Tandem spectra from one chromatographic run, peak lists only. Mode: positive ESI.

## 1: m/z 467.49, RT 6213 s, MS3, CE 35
m/z,rel_int
154.977,1.000
183.200,0.408
211.033,0.257
213.098,0.605
267.054,0.447

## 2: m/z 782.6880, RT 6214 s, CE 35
m/z,rel_int
409.446,0.594
442.510,0.253
453.150,0.626
465.719,0.243
495.262,0.133
508.279,0.233
509.420,0.588
523.337,0.364
524.015,0.215
524.697,0.241
537.926,0.151
551.494,0.263
563.220,0.141
565.829,0.390
577.685,0.280
579.549,0.437
592.496,0.458
593.542,0.347
618.578,0.524
619.774,0.113
627.561,0.120
635.968,0.216
652.401,0.323
680.620,0.167
694.574,0.106
698.195,0.752
722.401,0.206
723.580,0.179
726.574,0.139
730.915,0.178
733.767,0.179
751.492,0.124
763.257,0.095
764.678,1.000
765.596,0.557
771.685,0.113

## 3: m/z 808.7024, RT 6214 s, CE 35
m/z,rel_int
469.014,0.802
491.575,0.310
493.583,0.351
494.994,0.498
495.653,0.763
496.664,0.420
507.270,0.383
523.347,0.735
532.600,0.335
534.580,0.373
545.410,0.503
551.604,0.976
563.428,0.611
579.512,0.485
580.837,0.309
589.639,0.382
606.689,0.381
607.707,0.327
618.621,0.460
628.241,0.447
636.557,0.315
662.696,0.523
665.771,0.932
677.312,0.428
679.548,0.344
692.612,0.591
693.748,0.656
699.823,0.445
704.748,0.357
720.849,0.502
734.392,0.316
744.975,0.325
759.713,0.721
774.458,1.000
790.800,0.879
791.542,0.759

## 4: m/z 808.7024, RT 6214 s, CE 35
m/z,rel_int
319.289,0.255
433.503,0.121
463.775,0.270
464.402,0.092
465.546,0.301
467.392,1.000
505.475,0.255
508.527,0.342
510.486,0.136
519.469,0.184
520.749,0.097
524.319,0.289
526.892,0.122
529.600,0.413
534.346,0.250
537.477,0.217
547.455,0.102
551.448,0.157
552.462,0.128
563.586,0.375
578.307,0.138
610.440,0.114
620.223,0.102
622.763,0.131
624.934,0.170
662.641,0.140
683.606,0.122
708.651,0.193
732.892,0.134
736.614,0.358
750.803,0.117
754.431,0.167
761.102,0.258
779.223,0.250
792.569,0.447
793.617,0.184

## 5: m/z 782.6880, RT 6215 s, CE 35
m/z,rel_int
267.226,0.319
281.259,0.106
421.419,0.107
469.324,0.183
473.441,0.098
481.866,0.113
482.701,0.182
501.855,0.243
510.284,0.146
523.387,0.668
524.399,0.218
527.385,0.281
533.463,0.244
536.705,0.198
549.686,0.245
551.695,1.000
552.712,0.137
555.503,0.492
583.719,0.138
591.657,0.100
593.638,0.327
597.775,0.121
611.198,0.257
617.275,0.115
625.731,0.115
638.475,0.297
639.657,0.094
651.341,0.214
693.568,0.214
694.741,0.139
724.963,0.090
727.268,0.199
751.198,0.196
756.007,0.258
765.775,0.724
766.422,0.386

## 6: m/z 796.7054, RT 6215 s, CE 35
m/z,rel_int
353.379,0.116
465.467,0.214
466.531,0.097
467.466,1.000
468.436,0.493
491.569,0.264
492.320,0.096
493.496,0.652
494.517,0.264
495.547,0.169
509.578,0.359
510.436,0.230
513.407,0.130
515.500,0.196
519.397,0.158
521.770,0.249
523.727,0.194
538.484,0.252
547.454,0.117
548.682,0.171
565.562,0.090
575.652,0.473
577.722,0.151
593.553,0.296
594.758,0.268
597.484,0.082
681.427,0.094
709.566,0.154
730.816,0.103
735.511,0.110
747.473,0.188
748.492,0.203
765.214,0.159
766.245,0.101
777.946,0.130
778.834,0.100

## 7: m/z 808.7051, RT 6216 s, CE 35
m/z,rel_int
264.134,0.270
313.981,0.136
327.284,0.328
337.248,0.143
350.351,0.157
375.417,0.475
479.160,0.136
480.329,0.129
496.732,0.160
502.601,0.177
509.362,0.327
535.518,0.424
536.493,0.581
549.295,0.213
552.737,0.253
563.630,0.127
574.370,0.127
601.858,0.135
606.795,0.141
607.416,0.136
618.350,0.177
622.739,0.138
638.762,0.209
646.864,0.809
648.030,0.151
659.063,0.250
664.589,0.144
670.950,0.418
678.415,0.151
692.802,0.723
742.040,0.550
743.657,0.151
748.605,0.136
759.286,0.341
774.505,0.142
791.077,1.000

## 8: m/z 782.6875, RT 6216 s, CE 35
m/z,rel_int
263.095,0.336
273.183,0.223
440.676,0.333
451.730,0.248
452.404,0.197
477.473,0.168
489.537,0.168
493.340,0.724
501.504,0.687
503.817,0.163
507.429,0.404
509.518,0.542
513.400,0.255
514.670,0.230
521.588,0.169
523.479,0.279
526.552,0.355
527.535,0.361
538.255,0.162
555.501,0.441
566.882,1.000
569.770,0.205
577.713,0.244
578.715,0.258
581.006,0.168
590.399,0.318
611.189,0.698
615.473,0.306
625.818,0.655
652.221,0.248
672.248,0.190
709.508,0.246
716.250,0.354
724.044,0.184
734.739,0.213
766.157,0.316

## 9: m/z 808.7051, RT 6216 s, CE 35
m/z,rel_int
261.020,0.139
391.316,0.087
429.216,0.091
437.365,0.114
439.353,0.156
450.183,0.089
467.465,1.000
479.575,0.087
481.182,0.176
491.735,0.220
493.486,0.210
495.338,0.247
498.551,0.068
507.718,0.382
509.529,0.388
521.627,0.078
546.635,0.071
551.467,0.095
579.477,0.259
583.923,0.085
611.810,0.070
629.810,0.077
637.804,0.069
640.965,0.132
641.630,0.077
664.889,0.071
688.775,0.073
708.318,0.090
747.151,0.078
752.844,0.112
761.485,0.284
764.412,0.123
765.723,0.123
766.897,0.105
778.716,0.164
792.494,0.284

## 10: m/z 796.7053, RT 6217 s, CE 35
m/z,rel_int
459.684,0.056
461.404,0.058
465.443,0.329
466.730,0.188
467.438,1.000
468.426,0.540
491.524,0.301
493.481,0.186
494.590,0.175
508.356,0.063
509.551,0.194
510.271,0.059
513.458,0.073
519.587,0.091
520.643,0.098
521.500,0.085
523.473,0.110
524.608,0.068
537.444,0.097
538.374,0.068
547.629,0.158
548.497,0.082
549.613,0.068
565.801,0.184
566.749,0.059
575.479,0.199
576.598,0.221
593.706,0.144
679.732,0.074
709.652,0.063
714.592,0.064
747.758,0.328
748.580,0.162
765.606,0.062
766.514,0.056
779.491,0.126

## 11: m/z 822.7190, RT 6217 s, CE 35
m/z,rel_int
337.909,0.326
419.506,0.139
491.443,0.301
493.688,0.389
494.445,0.172
495.549,1.000
496.440,0.248
507.560,0.210
508.468,0.242
517.366,0.200
519.421,0.160
521.555,0.143
535.594,0.289
545.588,0.222
549.642,0.439
551.383,0.164
562.663,0.177
563.561,0.192
573.841,0.141
591.398,0.427
601.719,0.241
618.516,0.475
619.715,0.681
642.582,0.143
676.598,0.129
711.856,0.158
733.061,0.130
736.489,0.141
755.468,0.344
763.029,0.123
772.793,0.617
773.789,0.947
779.747,0.125
791.380,0.947
804.582,0.577
805.288,0.376

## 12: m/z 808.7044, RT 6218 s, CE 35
m/z,rel_int
391.650,0.081
435.482,0.094
479.112,0.036
481.520,0.526
491.258,0.098
493.455,0.036
495.357,0.036
505.515,0.051
510.150,0.174
521.650,0.112
522.889,0.066
537.747,0.059
551.814,0.142
575.457,0.103
577.436,0.043
585.513,0.106
589.953,0.071
607.665,0.083
611.299,0.112
617.658,0.118
619.661,0.051
620.475,0.141
639.237,0.148
642.364,0.040
659.736,0.063
660.654,0.197
694.510,0.213
710.542,0.101
743.906,0.110
747.508,0.259
752.601,0.036
768.000,0.059
775.373,0.124
792.694,1.000

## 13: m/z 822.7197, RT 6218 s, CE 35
m/z,rel_int
365.161,0.032
393.264,0.032
491.428,0.295
493.415,0.160
494.700,0.136
495.724,0.048
503.598,0.024
506.351,0.039
507.399,0.032
509.548,0.042
514.600,0.120
535.595,0.047
537.630,0.047
545.697,0.023
549.554,0.065
563.233,0.097
565.431,0.084
573.624,0.080
591.583,0.078
601.703,0.202
617.723,0.023
621.480,0.041
635.456,0.023
657.719,0.029
660.374,0.029
678.537,0.082
686.126,0.021
701.082,0.051
755.476,0.090
772.315,0.048
773.580,1.000
776.636,0.073
786.405,0.049
790.767,0.187
791.628,0.123
805.259,0.094

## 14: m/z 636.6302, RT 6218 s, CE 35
m/z,rel_int
180.921,0.034
272.336,0.028
292.310,0.024
381.326,0.094
415.018,0.028
427.239,0.021
481.402,0.025
491.365,0.025
520.540,0.028
548.562,0.032
558.363,0.026
569.645,0.088
577.461,0.058
600.651,0.046
618.582,1.000
619.450,0.030

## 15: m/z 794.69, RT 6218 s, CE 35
m/z,rel_int
264.081,0.060
348.398,0.119
363.155,0.040
467.427,1.000
479.199,0.078
481.500,0.082
493.476,0.048
495.497,0.040
505.387,0.043
506.921,0.055
507.573,0.728
521.565,0.081
523.532,0.074
535.376,0.148
538.628,0.094
563.611,0.286
574.547,0.071
575.587,0.124
586.491,0.073
591.414,0.566
593.632,0.104
597.706,0.040
619.582,0.172
634.495,0.090
635.584,0.067
650.647,0.087
652.603,0.042
653.580,0.223
674.204,0.060
677.367,0.077
678.656,0.039
706.625,0.048
729.702,0.037
734.789,0.148
749.546,0.171
761.709,0.043

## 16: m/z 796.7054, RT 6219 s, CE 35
m/z,rel_int
419.303,0.157
461.499,0.094
465.499,0.207
466.354,0.220
467.454,1.000
468.490,0.712
470.806,0.190
485.402,0.092
491.505,0.384
493.438,0.348
494.554,0.187
495.543,0.241
506.312,0.096
508.388,0.194
509.555,0.121
510.565,0.133
519.550,0.349
521.454,0.185
537.654,0.093
541.122,0.110
547.186,0.170
563.365,0.127
564.721,0.121
565.677,0.196
575.632,0.148
576.608,0.231
593.481,0.539
594.384,0.228
597.542,0.282
667.491,0.115
695.589,0.107
737.452,0.166
739.414,0.138
748.734,0.260
753.822,0.114
779.444,0.300

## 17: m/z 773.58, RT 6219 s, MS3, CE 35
m/z,rel_int
275.281,0.129
303.873,0.194
351.351,0.125
421.328,0.194
442.389,0.178
491.771,0.089
495.032,0.278
501.675,0.154
507.736,0.060
516.446,0.106
523.443,0.095
527.783,0.646
545.885,0.117
573.787,0.271
599.979,0.402
601.678,1.000
603.512,0.072
733.667,0.113
755.199,0.506
756.155,0.234

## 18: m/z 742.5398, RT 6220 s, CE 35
m/z,rel_int
601.516,1.000

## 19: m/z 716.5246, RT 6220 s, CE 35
m/z,rel_int
575.502,1.000
699.089,0.062

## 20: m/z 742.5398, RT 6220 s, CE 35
m/z,rel_int
367.382,0.023
392.042,0.022
523.576,0.039
599.773,0.024
601.654,0.334
602.632,1.000

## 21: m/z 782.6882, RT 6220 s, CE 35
m/z,rel_int
299.202,0.618
319.376,1.000
453.362,0.432
479.034,0.502
483.321,0.256
493.835,0.348
495.231,0.166
501.499,0.422
503.297,0.224
528.560,0.242
529.600,0.827
535.535,0.271
537.336,0.610
545.722,0.219
549.594,0.265
556.602,0.231
557.557,0.305
563.792,0.280
572.413,0.284
580.956,0.214
585.584,0.494
609.704,0.299
611.821,0.337
613.415,0.945
623.452,0.176
633.547,0.185
640.340,0.212
664.551,0.339
684.644,0.165
714.582,0.195
723.379,0.176
724.599,0.563
725.722,0.249
735.744,0.205
757.846,0.467
766.582,0.692

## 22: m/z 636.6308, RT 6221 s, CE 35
m/z,rel_int
322.734,0.022
337.055,0.021
352.769,0.034
381.091,0.053
463.485,0.034
464.205,0.030
473.153,0.028
474.388,0.025
479.518,0.023
480.656,0.020
491.408,0.102
495.205,0.021
505.586,0.026
506.552,0.029
519.341,0.024
520.475,0.055
530.773,0.022
548.818,0.035
549.426,0.055
569.580,0.038
587.449,0.082
594.983,0.029
600.811,0.053
602.603,0.025
605.673,0.034
618.593,1.000
619.523,0.062

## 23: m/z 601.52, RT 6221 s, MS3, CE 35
m/z,rel_int
177.363,0.110
191.041,0.146
205.153,0.053
207.197,0.056
217.231,0.043
219.102,0.031
245.016,0.058
247.007,0.137
257.234,0.149
263.122,0.335
265.143,1.000
319.382,0.366
323.067,0.048
337.102,0.038
339.404,0.084
341.274,0.028
433.297,0.065
481.783,0.038
509.625,0.221
527.446,0.291
545.506,0.214

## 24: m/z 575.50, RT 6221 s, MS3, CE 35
m/z,rel_int
176.981,0.113
185.892,0.053
189.060,0.428
195.329,0.038
203.279,0.037
207.430,0.170
217.318,0.094
220.967,0.384
227.259,0.109
237.284,0.080
239.212,0.717
241.193,0.137
245.180,0.574
263.202,1.000
265.455,0.065
277.352,0.126
303.338,0.050
313.369,0.100
319.402,0.615
361.357,0.107
403.686,0.115
491.415,0.130
501.597,0.130

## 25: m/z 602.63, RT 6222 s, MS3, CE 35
m/z,rel_int
263.508,0.768
265.163,0.373
276.260,1.000
283.631,0.477

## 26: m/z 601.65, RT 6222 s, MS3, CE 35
m/z,rel_int
509.835,0.599
527.708,1.000

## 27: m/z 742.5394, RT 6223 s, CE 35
m/z,rel_int
523.598,0.028
601.621,1.000

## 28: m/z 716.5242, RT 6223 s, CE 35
m/z,rel_int
566.619,0.023
575.512,1.000
698.572,0.021
699.300,0.066

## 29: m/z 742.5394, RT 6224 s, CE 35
m/z,rel_int
353.262,0.044
383.084,0.022
383.710,0.023
463.399,0.025
465.151,0.031
512.342,0.030
523.511,0.086
579.400,0.026
598.487,0.068
601.844,0.226
602.631,1.000
611.382,0.020
640.689,0.033
641.580,0.027
683.556,0.026
684.566,0.035
725.480,0.051

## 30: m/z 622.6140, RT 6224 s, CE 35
m/z,rel_int
264.714,0.022
267.132,0.041
393.179,0.022
411.229,0.027
457.449,0.030
463.501,0.063
534.675,0.032
561.644,0.022
590.921,0.022
604.560,1.000
605.492,0.051

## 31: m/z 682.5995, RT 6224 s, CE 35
m/z,rel_int
383.322,1.000
409.347,0.115
411.407,0.219
437.415,0.397
439.300,0.152
465.457,0.316
493.509,0.260
521.479,0.358
549.482,0.651
563.644,0.039
565.562,0.021
573.631,0.022
577.834,0.026
615.741,0.034
648.509,0.025
651.477,0.024
663.906,0.026
665.462,0.169

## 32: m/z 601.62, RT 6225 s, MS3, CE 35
m/z,rel_int
175.474,0.169
179.016,0.121
190.991,0.035
213.562,0.038
232.861,0.025
234.955,0.123
240.134,0.154
245.212,0.440
247.333,0.181
255.205,0.089
263.361,0.700
265.312,1.000
283.371,0.126
285.211,0.051
291.118,0.052
300.594,0.052
303.611,0.066
319.350,0.617
321.048,0.042
355.433,0.086
359.258,0.045
387.425,0.092
397.341,0.175
401.496,0.110
433.642,0.105
509.417,0.217
526.595,0.068
527.753,0.666
545.789,0.097
565.919,0.055

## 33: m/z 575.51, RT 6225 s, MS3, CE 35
m/z,rel_int
163.208,0.284
237.196,0.466
247.103,0.804
257.173,0.394
263.322,0.737
265.347,0.182
295.431,1.000
313.791,0.270
319.134,0.535
501.290,0.391
519.495,0.218
540.000,0.218

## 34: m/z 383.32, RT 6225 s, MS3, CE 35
m/z,rel_int
122.971,1.000
126.753,0.835
182.917,0.637
211.280,0.112
220.756,0.206

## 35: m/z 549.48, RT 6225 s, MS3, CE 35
m/z,rel_int
211.197,0.396
247.154,0.387
265.216,0.634
285.425,1.000
475.786,0.190

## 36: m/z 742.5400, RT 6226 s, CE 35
m/z,rel_int
523.637,0.023
601.549,1.000

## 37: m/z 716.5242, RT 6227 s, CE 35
m/z,rel_int
575.621,1.000
699.352,0.069

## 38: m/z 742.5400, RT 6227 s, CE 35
m/z,rel_int
383.353,0.058
523.562,0.043
524.456,0.053
599.645,0.021
601.715,0.271
602.655,1.000
668.456,0.024
725.500,0.040

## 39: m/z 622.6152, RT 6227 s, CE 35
m/z,rel_int
231.229,0.020
352.983,0.021
380.834,0.047
417.218,0.021
445.280,0.034
447.967,0.033
455.193,0.027
457.211,0.025
463.017,0.037
477.249,0.073
479.338,0.045
491.427,0.054
548.568,0.032
552.569,0.024
555.330,0.043
572.879,0.041
573.594,0.035
577.516,0.031
586.578,0.034
591.563,0.034
604.508,1.000
605.250,0.067
613.123,0.049

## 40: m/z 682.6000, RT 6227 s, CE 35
m/z,rel_int
383.343,1.000
409.434,0.160
411.457,0.166
437.473,0.508
439.328,0.092
465.503,0.299
476.496,0.025
492.979,0.030
495.671,0.030
521.453,0.392
549.618,0.690
577.720,0.038
615.462,0.045
633.479,0.025
639.399,0.026
651.293,0.031
665.285,0.267

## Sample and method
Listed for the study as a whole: food metagenome, blank sample
Instrument: LTQ-FT (Thermo Fisher Scientific)
Sample: organism: food metagenome; food: Cheeses (processed)
Dataset: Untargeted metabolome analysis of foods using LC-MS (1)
